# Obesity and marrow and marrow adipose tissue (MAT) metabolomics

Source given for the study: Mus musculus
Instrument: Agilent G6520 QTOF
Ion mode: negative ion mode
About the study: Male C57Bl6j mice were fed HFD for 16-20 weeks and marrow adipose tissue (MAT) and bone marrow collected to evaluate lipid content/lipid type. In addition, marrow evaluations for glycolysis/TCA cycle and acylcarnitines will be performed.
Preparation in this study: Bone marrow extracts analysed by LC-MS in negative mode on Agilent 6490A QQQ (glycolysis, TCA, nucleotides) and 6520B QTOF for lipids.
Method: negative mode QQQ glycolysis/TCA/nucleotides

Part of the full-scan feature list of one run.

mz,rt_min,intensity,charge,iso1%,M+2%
407.192,3.18,1.0e3,-,-,-
429.217,3.19,1.0e3,-,-,-
285.050,3.19,1.0e3,-,-,-
443.216,3.19,9.8e2,-,-,-
639.316,3.19,9.8e2,-,-,-
346.156,3.19,9.2e2,-,-,-
363.168,3.21,1.5e3,-,-,-
501.269,3.21,1.4e3,-,-,-
533.273,3.21,1.3e3,1,48,-
527.267,3.21,8.6e2,-,-,-
358.158,3.21,8.3e2,-,-,-
516.272,3.21,7.6e2,-,-,-
437.201,3.23,1.3e3,-,-,-
250.043,3.23,1.2e3,-,-,-
333.151,3.23,1.1e3,-,-,-
430.977,3.23,9.1e2,-,-,-
334.147,3.23,8.1e2,-,-,-
453.185,3.23,7.7e2,-,-,-
439.183,3.24,1.0e3,-,-,-
289.912,3.26,1.2e3,-,-,-
441.189,3.26,7.6e2,-,-,-
305.128,3.28,1.3e3,-,-,-
303.236,3.28,1.0e3,-,-,-
288.074,3.28,8.3e2,-,-,-
405.198,3.29,1.5e3,-,-,-
211.934,3.29,1.1e3,-,-,-
291.105,3.29,1.0e3,-,-,-
361.176,3.33,1.5e3,-,-,-
313.168,3.33,1.3e3,-,-,-
486.253,3.33,1.2e3,-,-,-
523.247,3.33,7.9e2,-,-,-
401.204,3.34,1.6e3,-,-,-
513.276,3.34,1.0e3,-,-,-
579.304,3.34,8.0e2,-,-,-
241.220,3.38,1.5e3,-,-,-
388.138,3.38,1.0e3,-,-,-
418.218,3.38,7.7e2,-,-,-
415.189,3.39,1.3e3,-,-,-
250.039,3.39,1.3e3,-,-,-
301.140,3.39,1.0e3,-,-,-
260.921,3.39,9.5e2,-,-,-
509.246,3.39,7.9e2,-,-,-
433.289,3.39,7.8e2,-,-,-
288.069,3.41,8.1e2,-,-,-
373.181,3.43,1.5e3,-,-,-
325.106,3.43,1.3e3,-,-,-
445.229,3.43,1.3e3,-,-,-
265.149,3.43,1.2e3,-,-,-
139.008,3.43,9.7e2,-,-,-
341.038,3.43,9.5e2,-,-,-
315.143,3.44,1.2e3,-,-,-
291.114,3.44,9.2e2,-,-,-
290.910,3.44,8.9e2,-,-,-
269.249,3.44,8.6e2,-,-,-
401.197,3.46,1.2e3,-,-,-
360.162,3.46,1.0e3,-,-,-
509.253,3.46,9.5e2,-,-,-
257.137,3.46,9.1e2,-,-,-
195.036,3.46,8.6e2,-,-,-
257.823,3.46,7.7e2,-,-,-
330.974,3.48,1.7e3,-,-,-
325.185,3.48,1.5e3,-,-,-
287.128,3.48,1.4e3,-,-,-
473.252,3.48,1.1e3,-,-,-
393.163,3.48,9.4e2,-,-,-
535.267,3.48,8.4e2,-,-,-
277.130,3.48,7.7e2,-,-,-
503.273,3.49,1.6e3,-,-,-
444.241,3.49,1.1e3,-,-,-
338.898,3.49,8.7e2,-,-,-
502.264,3.51,1.2e3,-,-,-
488.278,3.51,9.8e2,-,-,-
533.274,3.51,7.8e2,-,-,-
343.154,3.53,9.5e2,-,-,-
211.064,3.53,8.3e2,-,-,-
403.200,3.54,1.5e3,-,-,-
303.138,3.54,1.2e3,-,-,-
281.253,3.54,1.0e3,-,-,-
255.824,3.54,1.0e3,-,-,-
513.287,3.54,7.8e2,-,-,-
221.083,3.54,7.8e2,-,-,-
274.134,3.54,7.6e2,-,-,-
375.175,3.56,1.4e3,-,-,-
299.196,3.56,1.4e3,-,-,-
531.283,3.56,9.2e2,-,-,-
583.311,3.56,8.4e2,-,-,-
311.170,3.58,1.6e3,-,-,-
472.246,3.58,1.2e3,-,-,-
363.175,3.58,1.1e3,-,-,-
624.323,3.58,1.0e3,-,-,-
505.260,3.58,9.3e2,-,-,-
311.912,3.59,1.7e3,-,-,-
367.125,3.59,9.2e2,-,-,-
309.106,3.59,9.1e2,-,-,-
431.207,3.59,8.9e2,-,-,-
347.166,3.61,1.7e3,-,-,-
567.286,3.61,9.0e2,-,-,-
389.022,3.61,8.3e2,-,-,-
379.168,3.61,7.6e2,-,-,-
250.043,3.63,1.2e3,-,-,-
277.129,3.63,9.2e2,-,-,-
465.233,3.63,7.7e2,-,-,-
435.219,3.64,1.6e3,-,-,-
171.137,3.64,1.3e3,-,-,-
335.906,3.64,1.2e3,-,-,-
271.115,3.64,1.2e3,-,-,-
329.155,3.64,1.1e3,-,-,-
212.931,3.64,1.1e3,-,-,-
287.135,3.64,1.0e3,-,-,-
479.243,3.64,9.0e2,-,-,-
263.060,3.66,1.6e3,-,-,-
253.017,3.66,1.4e3,-,-,-
149.029,3.66,1.3e3,-,-,-
230.987,3.66,1.0e3,-,-,-
449.223,3.66,9.9e2,-,-,-
305.134,3.66,9.4e2,-,-,-
509.263,3.68,1.0e3,-,-,-
495.245,3.68,8.0e2,-,-,-
111.000,3.68,7.8e2,-,-,-
259.923,3.69,1.4e3,-,-,-
461.261,3.69,1.4e3,-,-,-
333.149,3.69,1.0e3,-,-,-
505.268,3.69,9.3e2,-,-,-
303.136,3.69,8.8e2,-,-,-
449.208,3.71,8.8e2,1,41,-
173.082,3.73,1.3e3,-,-,-
171.104,3.73,1.2e3,-,-,-
338.898,3.73,7.7e2,-,-,-
299.201,3.74,1.3e3,-,-,-
491.262,3.74,9.7e2,-,-,-
473.262,3.74,8.1e2,-,-,-
417.209,3.76,1.1e3,-,-,-
379.170,3.76,8.4e2,-,-,-
513.289,3.76,8.2e2,-,-,-
488.269,3.77,7.9e2,-,-,-
493.256,3.79,9.1e2,-,-,-
529.291,3.81,1.4e3,-,-,-
366.891,3.81,1.3e3,-,-,-
415.180,3.81,9.2e2,-,-,-
225.078,3.81,8.2e2,-,-,-
375.173,3.82,1.4e3,1,39,-
134.895,3.82,1.0e3,-,-,-
169.087,3.82,8.6e2,-,-,-
587.347,3.82,8.2e2,-,-,-
305.127,3.84,1.4e3,-,-,-
303.142,3.84,1.1e3,-,-,-
388.135,3.84,1.1e3,-,-,-
243.118,3.84,1.0e3,-,-,-
363.174,3.84,9.0e2,-,-,-
291.104,3.86,1.2e3,-,-,-
212.930,3.86,9.4e2,-,-,-
153.092,3.86,8.1e2,-,-,-
129.093,3.87,1.7e3,-,-,-
227.098,3.87,1.1e3,-,-,-
241.218,3.89,1.2e3,-,-,-
307.140,3.89,9.6e2,-,-,-
359.165,3.89,9.4e2,-,-,-
303.231,3.89,8.4e2,-,-,-
356.997,3.91,1.5e3,-,-,-
486.257,3.91,1.1e3,-,-,-
361.174,3.91,8.9e2,-,-,-
195.039,3.91,8.3e2,-,-,-
405.204,3.91,8.1e2,-,-,-
269.245,3.91,7.7e2,-,-,-
253.219,3.92,9.6e2,-,-,-
451.217,3.92,8.4e2,-,-,-
461.270,3.94,1.5e3,-,-,-
211.933,3.94,1.3e3,-,-,-
297.030,3.94,9.4e2,-,-,-
446.235,3.94,8.5e2,-,-,-
213.076,3.94,7.9e2,-,-,-
316.065,3.96,1.3e3,-,-,-
288.070,3.97,1.2e3,-,-,-
341.034,3.97,1.2e3,-,-,-
304.066,3.97,9.4e2,-,-,-
365.033,3.97,9.2e2,-,-,-
375.181,3.97,8.9e2,-,-,-
307.146,3.97,8.8e2,-,-,-
377.184,3.99,1.4e3,-,-,-
331.922,3.99,1.1e3,-,-,-
472.253,3.99,9.6e2,-,-,-
389.121,3.99,7.6e2,-,-,-
347.092,4.01,1.1e3,-,-,-
155.108,4.01,9.4e2,-,-,-
472.248,4.01,9.4e2,-,-,-
347.167,4.01,8.5e2,-,-,-
332.919,4.02,1.6e3,-,-,-
515.282,4.02,1.3e3,-,-,-
486.249,4.02,1.1e3,-,-,-
502.257,4.02,1.1e3,-,-,-
273.133,4.02,1.0e3,-,-,-
430.977,4.02,7.9e2,-,-,-
209.069,4.04,1.6e3,-,-,-
444.977,4.04,9.0e2,-,-,-
297.035,4.04,8.9e2,-,-,-
635.351,4.04,8.0e2,-,-,-
303.235,4.06,7.7e2,-,-,-
463.263,4.06,7.7e2,-,-,-
527.274,4.06,7.6e2,-,-,-
421.220,4.07,1.5e3,-,-,-
